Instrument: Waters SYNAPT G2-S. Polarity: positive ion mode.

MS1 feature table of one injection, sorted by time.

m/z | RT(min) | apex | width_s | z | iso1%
177.122 | 9.20 | 4.6e2 | 7 | - | -
359.208 | 9.20 | 3.9e2 | 5 | - | -
146.974 | 9.20 | 3.5e2 | 7 | - | -
165.984 | 9.20 | 2.5e2 | 22 | - | -
126.954 | 9.20 | 2.4e2 | 25 | - | -
131.944 | 9.20 | 2.0e2 | 34 | - | -
447.299 | 9.22 | 4.5e2 | 6 | - | -
102.006 | 9.22 | 3.4e2 | 36 | - | -
118.079 | 9.22 | 2.2e2 | 12 | - | -
269.098 | 9.27 | 3.2e2 | 14 | - | -
281.099 | 9.27 | 2.3e2 | 36 | - | -
418.185 | 9.32 | 4.0e2 | 8 | - | -
158.956 | 9.48 | 2.2e2 | 11 | - | -
165.987 | 9.51 | 3.0e2 | 12 | - | -
245.132 | 9.54 | 4.7e2 | 11 | - | -
126.965 | 9.54 | 4.5e2 | 40 | - | -
142.960 | 9.54 | 4.3e2 | 24 | - | -
199.177 | 9.54 | 3.8e2 | 9 | - | -
257.134 | 9.54 | 3.2e2 | 26 | - | -
146.975 | 9.54 | 3.2e2 | 14 | - | -
118.058 | 9.57 | 4.9e2 | 23 | - | -
236.164 | 9.57 | 3.6e2 | 34 | - | -
90.500 | 9.57 | 3.2e2 | 7 | - | -
172.128 | 9.57 | 3.1e2 | 17 | - | -
214.147 | 9.57 | 2.7e2 | 18 | - | -
77.031 | 9.57 | 2.0e2 | 9 | - | -
371.207 | 9.60 | 4.8e2 | 8 | - | -
172.973 | 9.60 | 3.5e2 | 13 | - | -
161.006 | 9.60 | 3.1e2 | 20 | - | -
89.933 | 9.60 | 3.1e2 | 34 | - | -
100.503 | 9.60 | 2.4e2 | 19 | - | -
165.122 | 9.60 | 2.3e2 | 12 | - | -
122.958 | 9.60 | 2.1e2 | 18 | - | -
116.968 | 9.60 | 2.0e2 | 15 | - | -
263.159 | 9.63 | 2.7e2 | 10 | - | -
216.128 | 9.63 | 2.5e2 | 13 | - | -
261.145 | 9.63 | 2.4e2 | 13 | - | -
208.940 | 9.63 | 2.1e2 | 25 | - | -
271.149 | 9.63 | 2.0e2 | 20 | - | -
97.984 | 9.63 | 1.8e2 | 30 | - | -
207.171 | 9.63 | 1.7e2 | 14 | - | -
91.047 | 9.68 | 3.6e2 | 18 | - | -
147.111 | 9.68 | 3.2e2 | 12 | - | -
191.101 | 9.68 | 2.7e2 | 25 | - | -
219.133 | 9.68 | 2.7e2 | 13 | - | -
149.017 | 9.70 | 3.5e2 | 16 | - | -
133.095 | 9.70 | 3.4e2 | 14 | - | -
313.165 | 9.70 | 2.9e2 | 16 | - | -
145.029 | 9.70 | 2.2e2 | 27 | - | -
179.061 | 9.70 | 2.2e2 | 35 | - | -
138.984 | 9.70 | 2.1e2 | 7 | - | -
193.154 | 9.72 | 5.1e2 | 10 | - | -
175.143 | 9.72 | 3.3e2 | 51 | - | -
240.090 | 9.72 | 2.6e2 | 16 | - | -
507.270 | 9.72 | 2.3e2 | 7 | - | -
302.080 | 9.72 | 2.1e2 | 12 | - | -
275.159 | 9.72 | 1.4e2 | 7 | - | -
104.001 | 9.74 | 4.7e2 | 32 | - | -
214.913 | 9.74 | 3.6e2 | 14 | - | -
277.102 | 9.74 | 2.4e2 | 17 | - | -
491.296 | 9.74 | 2.1e2 | 6 | - | -
93.063 | 9.74 | 2.0e2 | 9 | - | -
199.143 | 9.74 | 2.0e2 | 12 | - | -
225.908 | 9.74 | 1.8e2 | 33 | - | -
192.946 | 9.74 | 1.6e2 | 16 | - | -
190.929 | 9.77 | 3.0e2 | 25 | - | -
195.910 | 9.77 | 1.6e2 | 16 | - | -
265.177 | 9.77 | 1.5e2 | 23 | - | -
215.103 | 9.77 | 1.5e2 | 8 | - | -
413.272 | 9.79 | 4.7e2 | 67 | - | -
157.078 | 9.79 | 4.4e2 | 27 | - | -
135.110 | 9.79 | 3.9e2 | 20 | - | -
249.145 | 9.79 | 3.1e2 | 17 | - | -
195.906 | 9.79 | 2.7e2 | 20 | - | -
203.103 | 9.79 | 2.7e2 | 22 | - | -
295.128 | 9.79 | 2.2e2 | 17 | - | -
167.101 | 9.79 | 1.9e2 | 13 | - | -
289.141 | 9.79 | 1.4e2 | 18 | - | -
337.210 | 9.81 | 3.6e2 | 10 | - | -
309.204 | 9.81 | 3.3e2 | 28 | - | -
114.963 | 9.81 | 3.3e2 | 24 | - | -
109.095 | 9.81 | 3.2e2 | 34 | - | -
253.140 | 9.81 | 2.6e2 | 9 | - | -
101.957 | 9.81 | 2.2e2 | 38 | - | -
175.105 | 9.81 | 2.1e2 | 18 | - | -
174.122 | 9.81 | 1.8e2 | 58 | - | -
367.267 | 9.81 | 1.5e2 | 11 | - | -
234.218 | 9.85 | 3.5e2 | 25 | - | -
237.144 | 9.85 | 3.1e2 | 24 | - | -
251.124 | 9.85 | 2.8e2 | 17 | - | -
223.127 | 9.85 | 2.5e2 | 17 | - | -
121.095 | 9.85 | 2.3e2 | 21 | - | -
301.179 | 9.85 | 1.7e2 | 21 | - | -
213.886 | 9.90 | 2.9e2 | 18 | - | -
277.176 | 9.90 | 2.7e2 | 12 | - | -
135.986 | 9.90 | 2.6e2 | 17 | - | -
317.050 | 9.90 | 2.3e2 | 11 | - | -
183.090 | 9.90 | 1.9e2 | 15 | - | -
281.171 | 9.92 | 3.8e2 | 13 | - | -
207.133 | 9.92 | 3.4e2 | 14 | - | -
205.154 | 9.92 | 2.8e2 | 10 | - | -
124.950 | 9.92 | 2.6e2 | 22 | - | -
88.995 | 9.92 | 1.7e2 | 19 | - | -
209.110 | 9.95 | 4.3e2 | 8 | - | -
257.135 | 9.95 | 3.7e2 | 16 | - | -
165.121 | 9.95 | 2.4e2 | 41 | - | -
429.243 | 9.95 | 2.4e2 | 15 | - | -
217.117 | 9.95 | 2.3e2 | 17 | - | -
143.975 | 9.95 | 2.3e2 | 50 | - | -
171.115 | 9.95 | 2.2e2 | 36 | - | -
131.079 | 9.95 | 2.2e2 | 15 | - | -
153.121 | 9.95 | 1.9e2 | 23 | - | -
109.962 | 9.95 | 1.8e2 | 44 | - | -
243.882 | 9.98 | 4.6e2 | 11 | - | -
143.953 | 9.98 | 3.2e2 | 50 | - | -
191.936 | 9.98 | 2.9e2 | 40 | - | -
114.085 | 9.98 | 2.8e2 | 28 | - | -
657.335 | 9.98 | 2.7e2 | 17 | - | -
295.224 | 9.98 | 2.5e2 | 35 | - | -
185.110 | 9.98 | 2.4e2 | 26 | - | -
131.944 | 9.98 | 2.2e2 | 17 | - | -
219.051 | 9.98 | 2.2e2 | 15 | - | -
145.094 | 9.98 | 2.0e2 | 33 | - | -
345.205 | 10.01 | 5.1e2 | 16 | - | -
195.133 | 10.01 | 3.9e2 | 6 | - | -
267.156 | 10.01 | 3.0e2 | 8 | - | -
189.088 | 10.01 | 2.8e2 | 12 | - | -
94.958 | 10.01 | 2.7e2 | 87 | - | -
381.181 | 10.03 | 4.9e2 | 14 | - | -
361.181 | 10.03 | 3.4e2 | 24 | - | -
180.075 | 10.03 | 2.9e2 | 10 | - | -
382.189 | 10.03 | 2.5e2 | 6 | - | -
96.965 | 10.03 | 2.2e2 | 22 | - | -
177.086 | 10.03 | 2.0e2 | 14 | - | -
287.162 | 10.06 | 4.9e2 | 14 | - | -
284.293 | 10.06 | 4.5e2 | 22 | - | -
221.146 | 10.06 | 3.4e2 | 12 | - | -
98.505 | 10.06 | 2.2e2 | 20 | - | -
270.102 | 10.06 | 1.8e2 | 25 | - | -
338.346 | 10.12 | 2.9e2 | 17 | - | -
343.187 | 10.12 | 2.6e2 | 17 | - | -
235.126 | 10.12 | 2.6e2 | 19 | - | -
173.126 | 10.12 | 2.5e2 | 22 | - | -
91.022 | 10.12 | 1.5e2 | 16 | - | -
259.128 | 10.15 | 3.5e2 | 17 | - | -
112.949 | 10.15 | 3.0e2 | 50 | - | -
243.885 | 10.15 | 2.2e2 | 13 | - | -
121.057 | 10.15 | 1.9e2 | 15 | - | -
265.141 | 10.15 | 1.7e2 | 25 | - | -
142.982 | 10.15 | 1.6e2 | 11 | - | -
219.133 | 10.18 | 4.9e2 | 18 | - | -
163.106 | 10.18 | 3.6e2 | 37 | - | -
135.074 | 10.18 | 3.3e2 | 26 | - | -
135.112 | 10.18 | 2.5e2 | 7 | - | -
114.965 | 10.18 | 2.1e2 | 16 | - | -
207.098 | 10.18 | 1.7e2 | 12 | - | -
156.036 | 10.21 | 4.3e2 | 73 | - | -
275.162 | 10.21 | 2.8e2 | 23 | - | -
177.123 | 10.21 | 2.8e2 | 11 | - | -
299.109 | 10.21 | 2.3e2 | 33 | - | -
141.929 | 10.21 | 2.3e2 | 20 | - | -
265.175 | 10.21 | 1.8e2 | 16 | - | -
311.148 | 10.24 | 4.6e2 | 7 | - | -
243.880 | 10.24 | 4.4e2 | 23 | - | -
218.148 | 10.24 | 4.2e2 | 20 | - | -
279.157 | 10.24 | 3.6e2 | 27 | - | -
295.192 | 10.24 | 3.1e2 | 18 | - | -
235.168 | 10.24 | 3.0e2 | 24 | - | -
121.095 | 10.24 | 2.9e2 | 21 | - | -
114.958 | 10.24 | 2.6e2 | 35 | - | -
277.177 | 10.24 | 2.6e2 | 13 | - | -
339.161 | 10.24 | 2.1e2 | 9 | - | -
345.209 | 10.24 | 1.9e2 | 15 | - | -
83.078 | 10.24 | 1.9e2 | 15 | - | -
138.983 | 10.24 | 1.5e2 | 9 | - | -
233.075 | 10.26 | 3.9e2 | 28 | - | -
245.136 | 10.26 | 2.8e2 | 13 | - | -
251.160 | 10.26 | 2.6e2 | 17 | - | -
429.250 | 10.26 | 2.5e2 | 13 | - | -
217.156 | 10.26 | 2.0e2 | 40 | - | -
249.146 | 10.26 | 2.0e2 | 13 | - | -
81.063 | 10.26 | 1.6e2 | 15 | - | -
221.150 | 10.31 | 4.0e2 | 18 | - | -
243.082 | 10.31 | 3.9e2 | 13 | - | -
111.085 | 10.31 | 2.4e2 | 19 | - | -
138.967 | 10.31 | 2.2e2 | 33 | - | -
307.133 | 10.34 | 4.8e2 | 20 | - | -
161.090 | 10.34 | 4.6e2 | 45 | - | -
127.973 | 10.34 | 3.1e2 | 30 | - | -
163.142 | 10.34 | 3.1e2 | 32 | - | -
381.181 | 10.34 | 2.8e2 | 26 | - | -
261.130 | 10.34 | 2.2e2 | 12 | - | -
262.111 | 10.34 | 1.7e2 | 13 | - | -
131.056 | 10.34 | 1.2e2 | 16 | - | -
156.884 | 10.37 | 3.3e2 | 56 | - | -
193.156 | 10.39 | 4.6e2 | 14 | - | -
281.099 | 10.39 | 3.5e2 | 37 | - | -
352.254 | 10.39 | 2.8e2 | 20 | - | -
207.133 | 10.39 | 2.3e2 | 13 | - | -
398.170 | 10.39 | 2.1e2 | 33 | - | -
